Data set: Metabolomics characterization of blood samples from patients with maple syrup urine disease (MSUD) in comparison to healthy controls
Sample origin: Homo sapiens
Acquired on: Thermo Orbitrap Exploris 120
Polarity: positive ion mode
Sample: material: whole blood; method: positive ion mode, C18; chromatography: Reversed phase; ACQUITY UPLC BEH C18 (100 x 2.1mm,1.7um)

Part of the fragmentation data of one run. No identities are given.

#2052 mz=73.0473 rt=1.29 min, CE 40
# major [over 30%]
55.0548,73.0473
# moderate [10 to 30%]
61.0109
# minor [up to 10%]
56.0499,56.0582,57.0341,62.0244,71.0298

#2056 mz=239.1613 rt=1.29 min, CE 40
# major [over 30%]
136.0753,239.1609
# minor [up to 10%]
64.9982,129.9282,180.9000,202.7687

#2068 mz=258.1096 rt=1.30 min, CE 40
# major [over 30%]
104.1072,258.1092
# moderate [10 to 30%]
86.0967,124.9996
# minor [up to 10%]
60.0814,105.1107,184.0738

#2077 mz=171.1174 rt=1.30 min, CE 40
# major [over 30%]
125.1121
# moderate [10 to 30%]
124.1058
# minor [up to 10%]
126.1155,171.1175

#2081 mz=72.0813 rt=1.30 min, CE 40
# major [over 30%]
55.0548,72.0812
# moderate [10 to 30%]
57.0578
# minor [up to 10%]
61.0109

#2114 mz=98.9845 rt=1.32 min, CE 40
# major [over 30%]
98.9844
# minor [up to 10%]
79.0546,80.9744,81.0705

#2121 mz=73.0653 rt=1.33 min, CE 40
# major [over 30%]
55.0548,73.0652
# moderate [10 to 30%]
61.0109
# minor [up to 10%]
53.0392,55.0185,56.0501,56.0581,57.0342,71.0295

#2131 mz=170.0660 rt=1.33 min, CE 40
# major [over 30%]
125.1121
# moderate [10 to 30%]
86.9931,105.0035,124.1059
# minor [up to 10%]
68.9826,128.0193

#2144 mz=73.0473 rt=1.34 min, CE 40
# major [over 30%]
55.0548,73.0473
# moderate [10 to 30%]
56.0502,61.0110
# minor [up to 10%]
53.0393,56.0577,57.0341,62.9902,71.0295

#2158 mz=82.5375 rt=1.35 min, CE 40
# major [over 30%]
55.0548,62.0243,71.0295
# moderate [10 to 30%]
72.0282
# minor [up to 10%]
80.0581

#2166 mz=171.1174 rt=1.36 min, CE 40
# major [over 30%]
125.1120
# moderate [10 to 30%]
124.1058
# minor [up to 10%]
126.1155,171.1178

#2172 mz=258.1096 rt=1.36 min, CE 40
# major [over 30%]
104.1071,258.1092
# moderate [10 to 30%]
86.0966,124.9999,184.0738
# minor [up to 10%]
60.0811,70.0657,84.0812,105.1102

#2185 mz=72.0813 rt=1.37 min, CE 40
# major [over 30%]
55.0548,72.0812
# moderate [10 to 30%]
57.0579
# minor [up to 10%]
61.0108

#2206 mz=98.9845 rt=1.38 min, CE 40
# major [over 30%]
98.9843
# minor [up to 10%]
79.0546,80.9739,81.0702

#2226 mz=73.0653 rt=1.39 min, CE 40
# major [over 30%]
55.0548,73.0652
# moderate [10 to 30%]
56.0500,61.0110
# minor [up to 10%]
56.0580,57.0341,62.9902,71.0297

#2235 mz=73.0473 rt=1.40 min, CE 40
# major [over 30%]
55.0548,73.0473
# moderate [10 to 30%]
56.0502,61.0109
# minor [up to 10%]
55.0184,56.0576,57.0342,62.9902

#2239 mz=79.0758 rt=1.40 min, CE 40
# major [over 30%]
53.0391,63.9982
# moderate [10 to 30%]
56.9654,60.9872,61.0111,77.0389
# minor [up to 10%]
51.0232,53.0029

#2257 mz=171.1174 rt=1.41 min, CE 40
# major [over 30%]
125.1120
# moderate [10 to 30%]
124.1058
# minor [up to 10%]
126.1155,171.1178

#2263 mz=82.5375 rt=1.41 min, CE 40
# major [over 30%]
55.0547,71.0295
# moderate [10 to 30%]
62.0242
# minor [up to 10%]
53.0392,72.0280,80.0579

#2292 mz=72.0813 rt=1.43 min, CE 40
# major [over 30%]
55.0548,72.0812
# moderate [10 to 30%]
57.0578
# minor [up to 10%]
61.0109

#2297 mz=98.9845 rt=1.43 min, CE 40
# major [over 30%]
98.9843
# minor [up to 10%]
56.0498,71.0494,80.9741,81.0703

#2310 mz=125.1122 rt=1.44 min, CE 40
# major [over 30%]
125.1120
# moderate [10 to 30%]
106.0731,107.0792
# minor [up to 10%]
84.9601,94.0732,95.0794,97.0949,98.1014,105.0669,108.0851

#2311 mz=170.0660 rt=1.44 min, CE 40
# major [over 30%]
125.1121
# moderate [10 to 30%]
124.1058
# minor [up to 10%]
68.9827,86.9931,105.0035

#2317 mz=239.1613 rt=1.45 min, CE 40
# major [over 30%]
136.0752,239.1617
# moderate [10 to 30%]
182.0802
# minor [up to 10%]
73.0473,232.0149

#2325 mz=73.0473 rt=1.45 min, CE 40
# major [over 30%]
55.0548,73.0473
# moderate [10 to 30%]
61.0109
# minor [up to 10%]
53.0393,55.0184,56.0501,56.0582,57.0341,62.9901,71.0295

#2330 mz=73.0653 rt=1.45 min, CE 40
# major [over 30%]
55.0548,73.0652
# moderate [10 to 30%]
56.0503,61.0109
# minor [up to 10%]
55.0185,56.0577,57.0343,62.9902,71.0298

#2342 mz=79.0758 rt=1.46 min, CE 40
# major [over 30%]
53.0391
# moderate [10 to 30%]
53.0030,56.9651,60.9869,61.0111,63.9981,77.0389
# minor [up to 10%]
51.0239

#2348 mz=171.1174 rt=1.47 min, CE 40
# major [over 30%]
125.1120
# moderate [10 to 30%]
124.1058
# minor [up to 10%]
126.1154,171.1177

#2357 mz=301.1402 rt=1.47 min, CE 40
# major [over 30%]
301.1393
# moderate [10 to 30%]
70.0653
# minor [up to 10%]
84.0809,195.8027,268.9930

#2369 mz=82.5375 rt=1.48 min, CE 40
# major [over 30%]
55.0548,71.0295
# moderate [10 to 30%]
62.0244
# minor [up to 10%]
72.0282
